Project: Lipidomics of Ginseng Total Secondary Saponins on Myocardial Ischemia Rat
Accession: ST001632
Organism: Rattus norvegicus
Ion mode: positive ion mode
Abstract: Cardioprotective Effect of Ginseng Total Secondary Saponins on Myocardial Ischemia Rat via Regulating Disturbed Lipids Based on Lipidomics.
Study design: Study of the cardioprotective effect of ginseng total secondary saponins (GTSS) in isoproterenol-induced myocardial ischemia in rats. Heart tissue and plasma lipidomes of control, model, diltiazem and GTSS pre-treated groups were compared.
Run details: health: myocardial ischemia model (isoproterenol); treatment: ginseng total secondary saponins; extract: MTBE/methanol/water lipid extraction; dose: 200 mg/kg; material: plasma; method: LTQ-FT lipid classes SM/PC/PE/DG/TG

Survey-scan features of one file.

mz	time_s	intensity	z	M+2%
415.169	380	2.0e3	-	-
724.569	382	4.8e3	-	-
588.410	388	3.7e3	-	-
408.311	394	2.9e3	-	-
809.745	397	2.5e3	-	-
811.630	404	2.4e3	-	-
684.202	409	2.5e3	-	-
410.327	412	6.1e3	-	-
490.291	416	9.5e3	-	-
588.410	418	5.6e3	-	-
816.583	421	4.1e3	-	-
423.077	422	5.1e3	-	-
703.500	427	4.8e3	-	-
512.335	431	7.6e3	-	-
724.569	431	7.2e3	-	-
927.662	433	8.2e3	-	-
483.328	434	1.2e4	-	-
680.515	434	1.2e4	-	-
724.569	434	1.0e4	-	-
544.301	443	8.7e3	-	-
544.378	444	7.2e3	-	-
544.306	448	1.1e4	-	-
496.277	471	1.3e4	-	-
522.278	496	1.3e4	-	-
522.415	497	1.3e4	-	-
793.599	513	9.5e3	-	-
570.353	514	1.3e4	-	-
680.514	517	1.3e4	-	-
525.395	530	1.4e4	-	-
703.500	562	8.8e3	-	-
471.270	564	7.3e3	-	-
793.599	568	1.4e4	-	-
456.369	570	1.1e4	-	-
547.381	571	1.2e4	-	-
538.372	575	1.1e4	-	-
448.290	576	1.3e4	-	-
471.270	576	1.1e4	-	-
421.262	581	7.4e3	-	-
703.501	583	1.1e4	-	-
816.584	586	1.4e4	-	-
738.424	598	9.6e3	-	-
625.252	599	9.5e3	-	-
507.171	600	1.4e4	-	-
480.160	601	1.0e4	-	-
471.270	604	1.3e4	-	-
566.418	623	1.4e4	-	-
703.500	624	1.1e4	-	-
448.291	631	1.1e4	-	-
659.481	633	1.3e4	2	-
588.409	633	1.1e4	-	-
441.189	637	7.1e3	-	-
571.429	640	1.1e4	-	-
1036.773	644	1.1e4	-	-
793.599	659	1.2e4	-	-
448.291	670	1.3e4	-	-
602.395	672	1.2e4	-	-
421.263	672	7.0e3	-	-
811.539	675	5.6e3	-	-
405.300	676	8.7e3	-	-
817.558	679	9.9e3	-	-
831.574	690	1.3e4	-	-
454.293	694	1.2e4	-	-
496.340	699	1.3e4	-	-
442.378	699	5.7e3	-	-
512.431	700	1.1e4	-	-
981.867	995	1.2e4	-	-
922.787	1002	1.1e4	-	-
896.768	1003	9.1e3	-	-
782.568	1004	1.0e4	-	-
759.571	1025	1.2e4	-	-
811.627	1027	9.3e3	-	-
922.787	1030	1.4e4	-	-
782.569	1034	1.3e4	-	-
815.492	1034	1.2e4	-	-
811.628	1043	1.0e4	-	-
680.479	1057	1.1e4	-	-
888.873	1070	1.0e4	-	-
404.236	1078	7.6e3	-	-
922.786	1079	9.5e3	-	-
442.389	1081	1.2e4	-	-
760.586	1082	7.2e3	-	-
759.573	1085	1.2e4	-	-
426.218	1087	8.8e3	-	-
680.479	1087	6.6e3	-	-
876.803	1088	8.9e3	-	-
916.905	1095	1.0e4	-	-
811.628	1096	1.1e4	-	-
806.569	1097	1.0e4	-	-
876.803	1103	7.9e3	-	-
922.707	1109	8.3e3	-	-
918.885	1116	1.3e4	-	-
442.389	1116	1.3e4	-	-
876.803	1116	1.1e4	-	-
404.236	1116	9.2e3	-	-
892.869	1123	9.8e3	-	-
922.788	1124	1.1e4	-	-
875.789	1124	1.0e4	-	-
760.585	1125	1.0e4	-	-
426.218	1125	9.1e3	-	-
588.410	1128	1.3e4	-	-
920.770	1130	1.0e4	-	-
806.569	1135	9.8e3	-	-
680.479	1135	6.7e3	-	-
811.629	1137	1.1e4	-	-
429.240	1138	9.0e3	-	-
875.789	1140	1.1e4	-	-
872.769	1144	8.5e3	-	-
454.293	1145	7.4e3	-	-
441.189	1148	1.1e4	-	-
922.786	1151	7.5e3	-	-
875.790	1151	1.1e4	-	-
872.770	1155	9.7e3	-	-
876.802	1156	1.2e4	-	-
806.570	1159	1.2e4	-	-
566.428	1159	1.0e4	-	-
429.240	1161	1.1e4	-	-
441.189	1163	1.4e4	-	-
588.409	1163	1.3e4	-	-
759.573	1164	1.4e4	-	-
827.440	1166	9.4e3	-	-
442.389	1167	1.2e4	-	-
804.546	1167	1.1e4	-	-
811.629	1176	1.1e4	-	-
698.545	1177	7.7e3	-	-
804.546	1183	1.2e4	-	-
922.787	1189	7.4e3	-	-
787.604	1198	1.2e4	-	-
404.236	1200	1.1e4	-	-
681.517	1200	5.2e3	-	-
698.545	1208	1.1e4	-	-
429.240	1212	9.2e3	-	-
920.771	1214	9.5e3	-	-
441.189	1223	1.2e4	-	-
471.270	1223	1.1e4	-	-
920.770	1227	1.1e4	-	-
875.789	1227	1.1e4	-	-
872.769	1227	1.0e4	-	-
429.240	1227	1.0e4	-	-
811.629	1232	9.5e3	-	-
471.270	1237	1.0e4	-	-
827.440	1241	8.9e3	-	-
875.788	1244	9.7e3	-	-
588.410	1247	1.2e4	-	-
520.437	1247	8.9e3	-	-
442.389	1248	1.2e4	-	-
429.240	1249	7.2e3	-	-
454.293	1253	6.3e3	-	-
602.395	1254	9.8e3	-	-
875.790	1255	6.1e3	-	-
698.545	1259	9.3e3	-	-
876.804	1261	6.9e3	-	-
492.405	1262	9.1e3	-	-
922.708	1263	8.9e3	-	-
759.573	1264	1.1e4	-	-
471.270	1270	1.3e4	-	-
804.545	1274	1.2e4	-	-
827.440	1277	1.1e4	-	-
588.409	1283	1.2e4	-	-
787.604	1285	9.9e3	-	-
442.389	1290	1.3e4	-	-
447.344	1292	8.2e3	-	-
759.572	1296	1.4e4	-	-
872.771	1298	9.4e3	-	-
441.189	1300	1.1e4	-	-
816.493	1302	9.0e3	-	-
426.218	1302	7.1e3	-	-
874.785	1304	1.4e4	-	-
442.389	1304	1.3e4	-	-
787.603	1307	9.7e3	-	-
588.409	1314	8.4e3	-	-
782.569	1321	1.4e4	-	-
811.627	1322	1.2e4	-	-
441.188	1325	9.8e3	-	-
454.293	1329	8.8e3	-	-
811.629	1332	1.3e4	-	-
874.786	1336	1.3e4	-	-
811.629	1348	6.8e3	-	-
447.343	1353	6.6e3	-	-
429.240	1358	1.1e4	-	-
816.491	1358	7.4e3	-	-
638.573	1360	8.5e3	-	-
602.395	1363	9.2e3	-	-
588.409	1363	8.8e3	-	-
811.629	1364	9.1e3	-	-
809.592	1364	7.2e3	-	-
787.604	1365	1.0e4	-	-
426.218	1368	1.1e4	-	-
442.389	1370	1.3e4	-	-
698.545	1370	9.6e3	-	-
782.568	1373	1.2e4	-	-
454.293	1375	6.9e3	-	-
588.410	1376	7.8e3	-	-
816.494	1377	1.2e4	-	-
827.441	1382	1.1e4	-	-
413.266	1384	1.4e4	-	-
827.440	1395	1.1e4	-	-
922.707	1396	7.0e3	-	-
872.768	1399	5.4e3	-	-
441.188	1399	1.3e4	-	-
602.395	1407	8.0e3	-	-
588.410	1410	6.2e3	-	-
759.572	1415	1.0e4	-	-
874.787	1416	1.1e4	-	-
429.240	1416	7.2e3	-	-
872.770	1420	8.0e3	-	-
816.494	1425	1.0e4	-	-
426.218	1432	9.4e3	-	-
602.396	1433	7.9e3	-	-
